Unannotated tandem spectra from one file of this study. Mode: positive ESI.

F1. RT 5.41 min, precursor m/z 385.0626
main peaks (above 25% of base peak) at m/z 163.0067,181.0173,199.0282,244.9794,245.0699,262.9899,279.1267,323.0111.
other peaks (below 25%) at m/z 123.0419,137.0576,165.0225,183.0331,189.0800,215.0592,227.0589,280.9999,297.1369,305.0013,341.0228,342.9474,360.9573,385.0612.

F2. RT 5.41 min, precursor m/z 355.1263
main peaks (above 25% of base peak) at m/z 73.0469,91.0575,180.9785,279.1104,285.0099,294.9088,311.0482,312.9201,323.1006,329.0583,355.1275.
other peaks (below 25%) at m/z 76.9980,176.9349,198.9895,213.9496,214.9547,232.9649,270.1082,289.3074,296.6867,330.9312,347.0697.

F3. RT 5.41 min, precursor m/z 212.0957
main peaks (above 25% of base peak) at m/z 56.9648,171.0694,189.0801.
other peaks (below 25%) at m/z 98.9755,116.9862,128.9637,146.9746,157.0173,162.0623,169.9903,170.0243,173.9892,182.0335,182.0776,188.0351,192.0915,201.0956,207.0900,212.0943.

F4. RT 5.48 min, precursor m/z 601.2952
main peaks (above 25% of base peak) at m/z 72.0807,86.0966,143.1179,161.0696,601.2960.
other peaks (below 25%) at m/z 82.9483,213.9350,237.7699,276.0085,332.8026.

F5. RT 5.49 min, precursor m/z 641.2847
main peaks (above 25% of base peak) at m/z 393.1956,411.2050,463.1993,505.2100,521.2053,551.2153,563.2144,581.2253,599.2364.
other peaks (below 25%) at m/z 375.1837,405.1950,423.2045,435.2043,453.2154,461.1839,465.2157,479.1945,481.2091,493.2123,523.2195,533.2050,617.2454.

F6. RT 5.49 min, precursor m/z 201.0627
main peaks (above 25% of base peak) at m/z 101.0086,101.9500,119.0191,119.9606,120.9652,161.0407,161.0661,179.9784,179.9928.
other peaks (below 25%) at m/z 98.9867,116.9972,120.8785,135.9885,137.0296,137.9711,159.0758,160.9870,161.9678,174.0909,179.0765,180.0176,198.0163.

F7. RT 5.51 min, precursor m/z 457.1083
main peaks (above 25% of base peak) at m/z 216.9497,234.9604,281.0763,298.9530,374.9389,392.9500.
other peaks (below 25%) at m/z 64.9775,80.9480,118.9715,140.9635,252.9709,256.9646,257.9759,274.9758,316.9125,316.9639,323.0865,410.9617,415.9660,432.9807,434.9985,457.1081.

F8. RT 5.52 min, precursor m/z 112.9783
main peaks (above 25% of base peak) at m/z 71.9519.
other peaks (below 25%) at m/z 71.0128,81.0145,89.0021,90.0008,99.0062,101.0114,112.9784.

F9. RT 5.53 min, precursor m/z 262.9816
main peaks (above 25% of base peak) at m/z 104.9924.
other peaks (below 25%) at m/z 56.9648,97.9915,98.9754,143.0015,161.0123,180.9785,192.0798,195.0855,201.0858,204.0909,210.0909,213.0959,219.0960,241.1590,262.9818.

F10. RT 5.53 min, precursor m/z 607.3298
main peaks (above 25% of base peak) at m/z 607.3294.
other peaks (below 25%) at m/z 209.9367,322.0426,324.3002,457.5389,539.8381.

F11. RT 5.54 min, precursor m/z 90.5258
main peaks (above 25% of base peak) at m/z 56.9648,70.0126,79.0179.
other peaks (below 25%) at m/z 68.0075,76.9939,88.0232.

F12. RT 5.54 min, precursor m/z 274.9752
main peaks (above 25% of base peak) at m/z 216.9497,234.9605,252.9711.
other peaks (below 25%) at m/z 98.9755,104.9926,112.8956,116.9861,119.0858,157.0172,160.9734,174.9393,175.0205,191.0156,192.9116,193.0311,233.0616,237.0210,251.0597,251.0740,257.9763.

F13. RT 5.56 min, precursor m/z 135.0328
main peaks (above 25% of base peak) at m/z 93.0370.
other peaks (below 25%) at m/z 75.0263,107.0855.

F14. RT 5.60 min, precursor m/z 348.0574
main peaks (above 25% of base peak) at m/z 282.9949,301.0054.
other peaks (below 25%) at m/z 103.0993,104.9924,107.9666,246.9735,262.9818,264.9850,306.0110,316.7852,324.0210,325.0171,343.0513,343.7993.

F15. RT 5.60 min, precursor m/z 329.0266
main peaks (above 25% of base peak) at m/z 282.9950,301.0056.
other peaks (below 25%) at m/z 246.9728,264.9844,285.1068,306.0107,319.0166,324.0218,325.0413.

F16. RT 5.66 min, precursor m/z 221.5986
main peaks (above 25% of base peak) at m/z 56.9649,98.9755,116.9861,140.0022,157.0176,158.0127,159.1172,180.9788,189.0336,198.9674,198.9891,199.0268,199.0640,205.1226.
other peaks (below 25%) at m/z 101.9502,115.0986,140.8576,195.0854,197.0101,217.0757.

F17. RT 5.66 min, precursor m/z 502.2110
main peaks (above 25% of base peak) at m/z 431.1737,449.1842,461.1828,479.1946.
other peaks (below 25%) at m/z 86.0965,98.9755,99.0965,267.0973,268.1010,371.1523,389.1637,401.1619,402.0226,407.1743,419.1740,420.9713,437.1886,443.2548,467.1954,489.2189,491.2317,502.2089.

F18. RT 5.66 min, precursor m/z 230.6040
main peaks (above 25% of base peak) at m/z 56.9648,73.0649,98.9754,116.9860.
other peaks (below 25%) at m/z 55.9992,57.9403,71.9452,131.9869,155.0028,172.0181,189.9922,203.1162,208.0069.

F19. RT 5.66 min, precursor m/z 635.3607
main peaks (above 25% of base peak) at m/z 635.3605.
other peaks (below 25%) at m/z 70.5962,463.2505.

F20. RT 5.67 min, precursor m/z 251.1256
main peaks (above 25% of base peak) at m/z 251.1258.
other peaks (below 25%) at m/z 80.9479,95.0856,98.9755,116.9859,123.0417,137.0573,157.0170,168.8663,191.1046,193.0837,234.2263.

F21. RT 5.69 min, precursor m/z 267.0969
main peaks (above 25% of base peak) at m/z 267.0971.
other peaks (below 25%) at m/z 104.9925,116.1434,159.1167,184.8895,200.1177,223.1073,242.0936.

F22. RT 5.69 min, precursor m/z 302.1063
main peaks (above 25% of base peak) at m/z 56.9648,233.0850,235.1007,279.0905,297.1010.
other peaks (below 25%) at m/z 85.0284,115.0066,141.1274,191.0379,201.0546,215.0743,217.0899,229.0751,239.0592,243.0695,243.1590,251.0956,253.1112,257.0704,260.9573,261.0797,302.1060.

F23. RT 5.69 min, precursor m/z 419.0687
main peaks (above 25% of base peak) at m/z 86.0966,402.0622.
other peaks (below 25%) at m/z 118.9632,134.0576,156.9199,332.1304.

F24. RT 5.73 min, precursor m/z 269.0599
main peaks (above 25% of base peak) at m/z 246.0439.
other peaks (below 25%) at m/z 104.9923,228.0333,264.0547,269.0600.

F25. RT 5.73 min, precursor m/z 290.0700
main peaks (above 25% of base peak) at m/z 267.0544,285.0649.
other peaks (below 25%) at m/z 56.9648,201.0549,223.0645,241.0750,249.0435,252.0307,290.0703.

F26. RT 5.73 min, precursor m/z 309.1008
main peaks (above 25% of base peak) at m/z 267.0543,285.0648.
other peaks (below 25%) at m/z 56.9647,241.0753,249.0433,290.0703,307.0853,309.1030.

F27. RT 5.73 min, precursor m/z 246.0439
main peaks (above 25% of base peak) at m/z 228.0331,246.0440.
other peaks (below 25%) at m/z 50.9976,56.9648,56.9747,152.8999,197.0128,217.0435,222.9919,223.0649,241.0025.

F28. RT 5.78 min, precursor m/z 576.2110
main peaks (above 25% of base peak) at m/z 359.1536,377.1635,412.8834,447.1691,475.1640.
other peaks (below 25%) at m/z 93.9524,184.0733,257.7555,324.7189,415.1441,419.1750,426.6674,431.1742,433.1526,493.1775,494.8837,535.1840.

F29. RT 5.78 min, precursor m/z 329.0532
main peaks (above 25% of base peak) at m/z 329.0533.
other peaks (below 25%) at m/z 51.9129,104.9923,120.8618,130.9851,137.0576,146.8485,160.9167,170.8431,183.0627,251.7529,282.9949,301.0063.

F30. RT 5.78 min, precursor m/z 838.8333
main peaks (above 25% of base peak) at m/z 70.0651,74.0599,76.9330,84.0809,86.0964,104.0712,110.0711,120.0807,129.1025,139.0069,144.1129,233.1307,331.8536,343.2077,404.8248,441.5026,503.7430,526.3295.
